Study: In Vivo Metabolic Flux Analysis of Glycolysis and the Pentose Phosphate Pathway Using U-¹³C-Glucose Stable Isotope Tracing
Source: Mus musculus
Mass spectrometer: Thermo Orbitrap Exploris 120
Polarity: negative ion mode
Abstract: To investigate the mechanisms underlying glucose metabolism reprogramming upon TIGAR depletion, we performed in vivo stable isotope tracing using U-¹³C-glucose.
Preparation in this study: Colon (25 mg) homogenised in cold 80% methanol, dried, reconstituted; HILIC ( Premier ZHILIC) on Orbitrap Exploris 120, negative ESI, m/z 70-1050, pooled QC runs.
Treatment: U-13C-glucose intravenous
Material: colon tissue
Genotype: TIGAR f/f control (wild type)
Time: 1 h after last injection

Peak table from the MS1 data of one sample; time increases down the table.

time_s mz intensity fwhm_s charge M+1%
288 910.574 3.7e5 2 2 68
288 203.087 3.5e5 3 - -
288 236.953 2.8e5 8 - -
288 201.071 2.5e5 2 1 18
288 180.842 1.9e5 2 - -
288 214.965 1.7e5 2 - -
288 325.991 1.7e5 2 - -
288 650.058 1.7e5 2 1 26
288 89.024 9.8e5 5 - -
288 692.039 6.4e5 4 1 27
288 348.087 5.6e5 2 1 23
288 616.044 4.1e5 3 - -
288 594.563 3.2e5 2 1 22
288 88.040 2.8e5 4 - -
288 902.587 2.3e5 2 2 70
288 714.021 1.8e5 4 1 35
288 136.892 7.8e5 3 - -
288 378.098 6.9e5 2 1 19
288 378.104 2.6e5 2 - -
288 192.911 2.3e5 6 - -
289 134.047 4.1e5 9 1 10
289 117.929 4.0e5 6 1 8
289 85.004 3.3e5 7 - -
290 99.009 4.2e5 5 - -
290 272.883 5.2e5 9 - -
290 146.966 3.7e5 2 - -
290 328.059 1.7e5 5 - -
290 154.947 4.6e5 4 - -
290 117.929 3.4e5 3 - -
290 172.958 3.1e5 2 - -
291 299.026 1.0e6 4 - -
291 296.052 1.0e6 5 1 9
291 87.009 7.0e5 2 - -
291 185.057 3.0e5 1 - -
291 378.055 1.9e5 5 - -
291 410.563 5.2e5 3 2 39
292 152.996 1.1e6 1 - -
292 85.004 3.1e5 8 - -
292 549.064 3.0e5 4 1 18
292 556.165 2.4e5 4 1 30
292 362.086 2.3e5 4 - -
292 822.134 2.2e5 4 1 35
292 128.035 2.1e5 13 - -
292 786.102 1.8e5 3 - -
292 133.014 1.1e6 2 - -
292 89.024 8.9e5 2 - -
292 179.056 7.4e5 3 - -
292 230.997 6.2e5 1 - -
292 941.136 4.0e5 2 - -
292 186.060 2.2e5 2 1 18
292 171.006 2.1e5 2 - -
292 688.124 1.5e6 3 1 16
292 704.098 8.7e5 2 1 20
292 185.057 7.3e5 1 - -
292 881.198 7.1e5 2 1 29
292 114.056 7.1e5 2 - -
292 903.181 6.3e5 2 1 25
292 314.973 5.4e5 2 1 23
292 925.162 4.3e5 3 1 25
292 919.154 4.0e5 2 1 36
292 158.046 3.9e5 2 - -
292 277.953 2.5e5 2 - -
292 167.046 2.5e5 2 1 21
293 243.027 1.3e6 2 1 8
293 429.104 1.2e6 2 1 16
293 152.996 1.2e6 1 1 4
293 666.143 1.1e6 2 1 16
293 147.030 1.0e6 2 - -
293 202.079 8.1e5 3 - -
293 78.959 7.2e5 3 - -
293 859.216 6.6e5 2 1 25
293 682.117 3.5e5 2 1 13
293 311.979 3.4e5 2 - -
293 458.083 3.3e5 2 1 14
293 273.120 3.1e5 3 1 13
293 897.172 2.6e5 2 1 38
293 88.040 2.5e5 8 - -
293 215.046 2.3e5 3 - -
293 209.155 2.1e5 24 1 18
293 480.065 2.0e5 3 - -
293 720.072 1.7e5 3 - -
293 129.019 9.2e5 2 - -
293 87.009 6.7e5 1 - -
293 201.071 3.2e5 2 - -
293 701.078 2.0e5 2 1 40
293 473.068 1.9e5 4 - -
293 116.929 1.5e6 1 - -
293 133.014 1.1e6 1 1 12
293 203.087 3.9e5 3 - -
293 608.150 2.7e5 3 1 24
293 533.089 4.7e5 4 - -
294 239.115 4.3e5 3 1 11
294 615.092 1.8e5 4 - -
294 296.099 1.7e5 2 - -
294 89.024 8.5e5 1 - -
294 272.007 3.5e5 2 - -
294 172.958 2.4e5 2 - -
294 129.019 7.8e5 2 - -
295 131.035 2.1e5 3 - -
295 141.017 1.2e6 5 - -
295 288.120 9.9e5 3 1 31
295 310.102 3.5e5 3 1 28
295 445.131 1.8e5 3 1 18
296 172.958 3.3e5 2 - -
296 134.047 2.2e5 1 - -
296 196.994 1.8e5 3 - -
296 99.009 3.0e5 5 - -
296 324.094 1.0e6 3 1 13
296 116.035 2.1e5 3 - -
296 236.078 1.8e5 3 - -
296 129.019 6.0e5 2 - -
296 147.030 5.9e5 4 - -
297 87.009 3.9e5 3 - -
297 134.047 2.3e5 3 - -
297 232.925 2.0e5 8 - -
297 143.991 1.9e5 4 - -
298 117.929 3.7e5 4 - -
298 141.017 1.3e6 8 - -
298 172.958 3.8e5 4 - -
298 305.023 1.8e5 8 - -
298 535.084 3.7e5 24 - -
298 85.004 2.6e5 1 - -
299 135.030 2.7e5 2 - -
299 196.994 1.9e5 5 - -
300 301.152 3.9e5 3 1 15
300 146.966 4.3e5 1 - -
300 117.929 3.8e5 2 - -
300 172.958 3.8e5 3 - -
300 154.947 5.8e5 9 - -
301 114.934 1.8e5 11 - -
301 272.883 6.9e5 9 - -
301 154.062 3.2e5 6 - -
301 99.009 2.6e5 5 - -
301 134.047 2.3e5 3 - -
301 168.034 2.2e5 1 - -
302 117.929 3.4e5 2 - -
302 192.911 2.1e5 4 - -
302 195.906 5.8e5 5 1 12
302 350.040 6.1e5 2 1 14
302 366.014 4.7e5 2 1 15
302 321.130 2.7e5 2 1 18
302 448.017 2.3e5 2 - -
302 432.044 2.1e5 2 1 32
303 344.032 9.0e5 3 - -
303 136.892 4.0e5 3 - -
303 686.100 3.2e5 2 1 26
303 245.114 2.9e5 2 - -
303 695.080 2.5e5 2 1 29
303 679.106 2.3e5 2 1 38
303 87.009 9.4e5 2 - -
303 657.125 6.4e5 2 1 25
303 115.004 5.5e5 4 1 9
303 673.099 3.5e5 2 1 30
303 334.072 2.7e5 2 - -
303 88.040 2.6e5 5 - -
303 129.019 8.3e5 6 - -
303 309.087 6.5e5 3 1 27
303 307.075 6.1e5 2 - -
303 128.035 5.8e5 7 1 9
303 143.046 4.7e5 2 - -
303 651.117 4.5e5 2 1 34
303 160.007 4.1e5 3 - -
303 177.034 2.6e5 2 - -
303 307.980 2.4e5 4 - -
303 72.571 5.9e5 1 - -
303 697.104 4.2e5 5 - -
303 713.078 3.3e5 5 1 35
303 210.088 2.7e5 3 - -
303 613.160 2.5e5 2 1 40
303 1004.187 2.0e5 2 1 41
303 326.991 1.9e5 2 1 34
303 692.098 1.8e5 4 - -
304 254.078 1.0e6 3 1 12
304 168.989 2.9e5 7 - -
304 982.205 2.6e5 2 1 47
304 404.007 2.0e5 3 - -
304 87.009 1.1e6 5 - -
304 85.004 3.4e5 16 - -
304 366.997 2.5e5 3 - -
304 286.986 2.4e5 3 - -
304 691.096 6.1e5 4 - -
304 1000.203 3.0e5 3 1 47
304 228.945 2.0e5 5 - -
304 72.571 8.0e5 1 - -
304 147.030 7.9e5 7 - -
304 1022.184 5.7e5 3 1 49
304 165.040 5.5e5 3 - -
304 413.081 1.8e5 4 - -
305 347.053 8.2e5 4 - -
305 192.023 7.3e5 3 - -
305 77.014 6.0e5 1 - -
305 72.683 2.0e5 2 - -
305 732.078 2.0e5 3 1 39
305 617.145 1.7e5 2 - -
305 129.019 8.6e5 1 - -
305 85.029 6.4e5 5 - -
305 1040.182 5.0e5 2 1 38
305 351.072 2.7e5 3 1 25
305 133.014 1.0e6 2 - -
305 134.047 7.2e5 5 1 8
